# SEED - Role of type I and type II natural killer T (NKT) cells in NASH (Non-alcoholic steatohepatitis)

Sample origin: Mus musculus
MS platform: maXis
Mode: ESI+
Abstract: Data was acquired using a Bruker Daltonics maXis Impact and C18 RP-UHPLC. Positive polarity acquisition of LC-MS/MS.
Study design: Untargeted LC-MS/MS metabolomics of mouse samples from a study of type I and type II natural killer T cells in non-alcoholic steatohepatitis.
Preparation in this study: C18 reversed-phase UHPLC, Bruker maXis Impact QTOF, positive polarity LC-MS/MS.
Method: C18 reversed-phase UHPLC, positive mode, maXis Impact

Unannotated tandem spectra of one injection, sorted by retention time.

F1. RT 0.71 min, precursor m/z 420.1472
strong (>30%): 420.147
medium (5-30%): 258.095
weak (<5%): 110.073 126.055

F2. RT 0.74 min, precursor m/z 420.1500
strong (>30%): 420.148
medium (5-30%): 258.094
weak (<5%): 138.056 418.157

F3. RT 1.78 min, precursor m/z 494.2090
strong (>30%): 199.107 494.209
medium (5-30%): 127.088 213.125 231.080 259.164 265.065 353.169 422.188 476.198 477.187
weak (<5%): 153.040

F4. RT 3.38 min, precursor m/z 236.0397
strong (>30%): 144.046 162.056
medium (5-30%): 116.050 120.082 134.060 163.058 174.019 179.117 190.050 192.033 202.018 210.047 220.031 228.056

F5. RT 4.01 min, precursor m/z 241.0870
strong (>30%): 107.050
medium (5-30%): 91.055 105.042 108.054 131.051
weak (<5%): 95.048 103.054 123.042 126.059 130.065 239.176

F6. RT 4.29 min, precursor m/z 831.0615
strong (>30%): 245.113
medium (5-30%): 86.098 101.074 110.073 126.056 136.078 138.056 157.133 166.060 204.085 207.122 235.119 246.118 470.220

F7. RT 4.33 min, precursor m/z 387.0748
strong (>30%): 220.133 237.159
medium (5-30%): 72.083 107.050 121.065 149.061 180.103 221.140 238.165 325.082 343.084 349.012 385.227 387.075

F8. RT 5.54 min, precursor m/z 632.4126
strong (>30%): 355.263 447.242 465.252 632.414
medium (5-30%): 159.118 337.253 356.267 373.276 410.256 429.232 445.230 448.248 466.256 483.262

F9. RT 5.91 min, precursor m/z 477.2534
strong (>30%): 431.247 449.259 450.262
medium (5-30%): 413.236 432.251
weak (<5%): 395.223 414.237 451.260 465.249 467.265 468.272

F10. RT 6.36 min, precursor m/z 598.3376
strong (>30%): 162.055 190.050 208.061 355.264
medium (5-30%): 146.061 163.060 209.063 245.154 356.268 515.306 531.299 547.323 575.327 577.320

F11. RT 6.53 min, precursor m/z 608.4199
strong (>30%): 357.279 447.242 449.257
medium (5-30%): 358.283 402.260 410.259 410.761 411.266 429.233 431.245 448.245 450.263 465.252 467.268

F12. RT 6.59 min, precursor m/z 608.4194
strong (>30%): 357.279 447.241 449.256
medium (5-30%): 358.282 359.286 403.265 411.265 429.231 431.247 448.243 450.264 465.257 467.270 605.327

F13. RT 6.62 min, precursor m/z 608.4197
strong (>30%): 357.279 358.283 449.257
medium (5-30%): 214.049 221.158 402.265 414.266 431.248 432.259 447.243 448.251 450.261 467.267 605.333

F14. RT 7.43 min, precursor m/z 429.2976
strong (>30%): 429.299
medium (5-30%): 107.084 133.102 147.117 149.097 175.149 177.165 178.168 189.157 201.163 254.198 255.212 273.220 427.283

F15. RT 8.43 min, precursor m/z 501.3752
strong (>30%): 499.341 501.377
weak (<5%): 372.220

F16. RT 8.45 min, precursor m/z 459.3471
strong (>30%): 457.350
medium (5-30%): 134.983 165.089 191.009 205.121 337.208 363.290 457.269
weak (<5%): 162.021 187.115 191.103 441.338

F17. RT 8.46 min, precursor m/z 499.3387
strong (>30%): 499.339
medium (5-30%): 372.219
weak (<5%): 497.273 497.368

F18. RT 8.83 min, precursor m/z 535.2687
strong (>30%): 535.271
medium (5-30%): 447.219 507.277 508.282
weak (<5%): 226.042 282.277 286.011 299.060 435.258 448.264 461.231 506.234 507.236 509.291

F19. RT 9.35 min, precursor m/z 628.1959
strong (>30%): 223.064 285.011 299.063 355.071
medium (5-30%): 224.064 225.043 281.053 300.063 356.072 357.067 359.028 371.102 372.105 429.092

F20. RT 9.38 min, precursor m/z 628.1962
strong (>30%): 223.063 285.010 299.062 355.070 356.072
medium (5-30%): 224.063 225.043 281.051 286.010 300.061 357.066 359.028 371.101 429.092

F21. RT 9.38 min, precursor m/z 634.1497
strong (>30%): 357.069 634.151
medium (5-30%): 223.065 224.067 225.060 226.952 286.007 299.063 301.061 302.059 355.070 356.071 358.071 359.064

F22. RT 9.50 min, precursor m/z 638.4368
strong (>30%): 87.045 311.292 617.917 636.152
medium (5-30%): 617.392 635.141

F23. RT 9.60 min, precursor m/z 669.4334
strong (>30%): 669.433
medium (5-30%): 87.045 203.127 646.923

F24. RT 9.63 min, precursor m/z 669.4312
strong (>30%): 669.429
medium (5-30%): 87.047 203.129 646.431 646.931
weak (<5%): 261.167 647.429

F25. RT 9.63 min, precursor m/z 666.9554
strong (>30%): 87.045
medium (5-30%): 200.122 646.424 646.930 663.457

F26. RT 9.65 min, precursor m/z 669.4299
strong (>30%): 669.430
medium (5-30%): 87.047 646.433 646.938
weak (<5%): 417.248

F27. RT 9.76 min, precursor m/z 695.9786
strong (>30%): 87.045 203.130 261.170
medium (5-30%): 675.959 693.456

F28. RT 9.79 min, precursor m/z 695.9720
strong (>30%): 87.045
medium (5-30%): 117.093 200.123 203.129 675.459 693.117

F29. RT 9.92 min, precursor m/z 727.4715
strong (>30%): 727.472
medium (5-30%): 87.046 704.971 725.500
weak (<5%): 200.121 203.129 359.203 591.371 707.451 725.135

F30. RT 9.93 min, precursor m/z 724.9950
strong (>30%): 87.045 117.090 203.129
medium (5-30%): 319.216

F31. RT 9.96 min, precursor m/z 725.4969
strong (>30%): 87.045
medium (5-30%): 203.131 417.243 704.470 722.174

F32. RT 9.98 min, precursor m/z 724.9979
strong (>30%): 87.045
medium (5-30%): 117.093 200.122 591.375 704.474 704.970

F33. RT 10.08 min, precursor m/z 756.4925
strong (>30%): 756.492
medium (5-30%): 87.045
weak (<5%): 233.178 399.236 650.418 734.001

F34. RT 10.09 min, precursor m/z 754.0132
strong (>30%): 87.046
medium (5-30%): 117.092 157.121 203.127 733.485 751.492

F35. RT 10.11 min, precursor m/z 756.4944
strong (>30%): 756.495
medium (5-30%): 87.045
weak (<5%): 203.123 341.193 649.417 733.495

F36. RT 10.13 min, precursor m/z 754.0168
strong (>30%): 87.044 203.126 751.827
medium (5-30%): 200.121 733.480 751.480

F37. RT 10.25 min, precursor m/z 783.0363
strong (>30%): 87.045 203.129
medium (5-30%): 157.117 175.136 200.124 229.143 233.179 763.003

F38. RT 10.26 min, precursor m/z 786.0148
strong (>30%): 786.017
medium (5-30%): 87.045 200.122 203.129 783.539 783.875
weak (<5%): 184.887 319.208 467.306 784.211

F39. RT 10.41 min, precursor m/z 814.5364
strong (>30%): 814.537
medium (5-30%): 87.045 203.127
weak (<5%): 145.086 200.121 261.166

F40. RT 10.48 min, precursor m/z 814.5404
strong (>30%): 814.537
medium (5-30%): 87.045
weak (<5%): 145.088 203.128 812.056

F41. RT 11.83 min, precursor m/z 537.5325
strong (>30%): 282.279
medium (5-30%): 281.295 283.285 299.306 300.309 537.537
weak (<5%): 129.987 158.964 162.999
